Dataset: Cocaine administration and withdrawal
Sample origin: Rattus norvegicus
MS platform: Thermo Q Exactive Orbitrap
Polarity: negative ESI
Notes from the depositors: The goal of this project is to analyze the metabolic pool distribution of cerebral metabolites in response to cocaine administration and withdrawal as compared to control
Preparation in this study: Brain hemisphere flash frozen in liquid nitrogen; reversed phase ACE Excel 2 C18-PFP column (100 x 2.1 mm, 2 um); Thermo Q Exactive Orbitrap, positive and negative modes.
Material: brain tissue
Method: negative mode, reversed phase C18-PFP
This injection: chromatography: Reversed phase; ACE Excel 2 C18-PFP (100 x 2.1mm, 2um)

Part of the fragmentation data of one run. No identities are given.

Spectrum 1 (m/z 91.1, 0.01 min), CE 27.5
59.0 5
71.0 9
88.9 5
90.9 100

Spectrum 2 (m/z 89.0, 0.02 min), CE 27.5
88.0 5
89.0 100

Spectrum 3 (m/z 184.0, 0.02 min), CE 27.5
56.9 5
69.1 21
70.9 12
89.0 64
97.1 9
101.0 14
109.0 35
111.3 6
113.1 7
123.0 9
125.0 10
137.8 6
139.0 100
140.0 28
140.9 7
154.8 24
165.1 82
165.9 7

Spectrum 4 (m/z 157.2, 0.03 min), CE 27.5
97.1 1
97.9 1
98.9 2
101.0 1
112.0 2
113.0 7
127.2 1
138.1 1
139.1 5
157.1 100

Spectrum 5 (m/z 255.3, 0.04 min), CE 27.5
115.1 3
196.2 5
210.1 4
212.0 3
236.9 100
238.1 6
246.1 5
255.2 19

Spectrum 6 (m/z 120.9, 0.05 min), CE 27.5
76.9 5
121.0 100

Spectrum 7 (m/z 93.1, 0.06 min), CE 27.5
92.9 100

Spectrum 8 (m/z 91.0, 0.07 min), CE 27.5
59.0 6
71.1 6
89.0 3
90.9 100

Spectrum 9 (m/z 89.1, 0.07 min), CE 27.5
88.2 10
88.9 100

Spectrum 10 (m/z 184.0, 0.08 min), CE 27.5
57.0 10
89.0 69
92.1 10
101.0 13
109.0 14
111.0 8
112.9 8
121.2 13
123.0 12
125.2 8
139.0 100
140.0 13
153.2 10
155.2 9
157.1 6
165.1 72
166.2 17
168.0 6

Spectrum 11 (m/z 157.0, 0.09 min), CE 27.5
82.9 1
98.9 1
111.0 1
112.8 10
114.5 1
116.9 1
125.0 1
139.0 5
157.0 100

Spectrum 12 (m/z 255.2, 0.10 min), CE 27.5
179.7 6
192.1 6
194.0 7
211.0 25
212.0 5
236.0 7
236.9 100
242.0 4
245.9 17
246.9 17
253.7 4
255.0 50

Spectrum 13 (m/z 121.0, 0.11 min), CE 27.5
77.0 4
120.9 100

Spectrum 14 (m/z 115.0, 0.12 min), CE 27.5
58.9 1
71.0 2
96.9 2
115.0 100

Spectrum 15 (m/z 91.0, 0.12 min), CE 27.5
59.0 5
71.0 8
89.0 4
91.0 100

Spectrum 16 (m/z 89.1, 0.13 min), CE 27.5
58.9 1
88.9 100

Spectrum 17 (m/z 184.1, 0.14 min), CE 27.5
57.0 8
69.0 11
89.1 62
101.2 6
110.9 4
123.0 9
125.1 19
127.0 8
139.0 100
140.2 9
140.9 24
148.1 4
151.0 12
153.2 4
155.0 8
165.1 75
166.0 6
166.8 4

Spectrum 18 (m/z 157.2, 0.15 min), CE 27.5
83.0 1
94.9 1
99.1 2
111.0 2
112.1 2
113.0 12
114.1 2
127.0 2
127.9 1
129.0 1
137.8 2
139.0 3
157.1 100

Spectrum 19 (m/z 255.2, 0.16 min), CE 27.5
93.1 5
120.7 6
148.1 10
162.0 5
192.2 4
193.4 11
195.1 12
209.0 8
211.1 17
233.2 20
236.1 9
236.8 100
237.5 7
238.1 26
240.2 6
245.1 10
246.5 11
255.2 26

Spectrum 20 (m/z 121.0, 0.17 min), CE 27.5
77.0 3
121.0 100

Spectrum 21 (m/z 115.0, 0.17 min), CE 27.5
70.9 2
97.1 1
114.9 100

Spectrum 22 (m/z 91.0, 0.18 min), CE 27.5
59.0 7
71.0 8
88.9 5
91.0 100

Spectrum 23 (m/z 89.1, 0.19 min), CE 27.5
87.9 10
88.9 100

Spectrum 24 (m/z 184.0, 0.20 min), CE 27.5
56.9 7
89.0 67
91.8 6
93.0 15
96.9 11
108.8 13
112.8 3
120.9 3
123.0 5
139.0 99
140.0 27
141.1 6
152.8 5
155.2 15
165.0 100
165.9 6

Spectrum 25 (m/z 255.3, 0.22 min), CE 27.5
169.2 4
193.2 7
209.5 9
211.0 14
212.3 7
236.2 22
236.9 100
237.9 9
245.7 18
255.1 12

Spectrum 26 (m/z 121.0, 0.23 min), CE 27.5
76.9 4
92.9 1
120.9 100

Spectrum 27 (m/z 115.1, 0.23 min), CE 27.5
71.0 1
97.0 1
114.9 100

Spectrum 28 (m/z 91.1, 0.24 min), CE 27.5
58.9 4
71.0 7
88.9 6
90.9 100

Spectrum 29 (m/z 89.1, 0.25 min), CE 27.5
88.0 15
89.0 100

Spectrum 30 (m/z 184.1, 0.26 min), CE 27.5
57.0 8
89.0 60
92.0 9
93.2 8
96.9 13
101.2 13
109.1 36
112.9 11
124.0 19
125.1 8
128.2 8
139.1 72
140.5 12
141.2 19
153.1 16
164.9 100
166.0 26
167.1 13
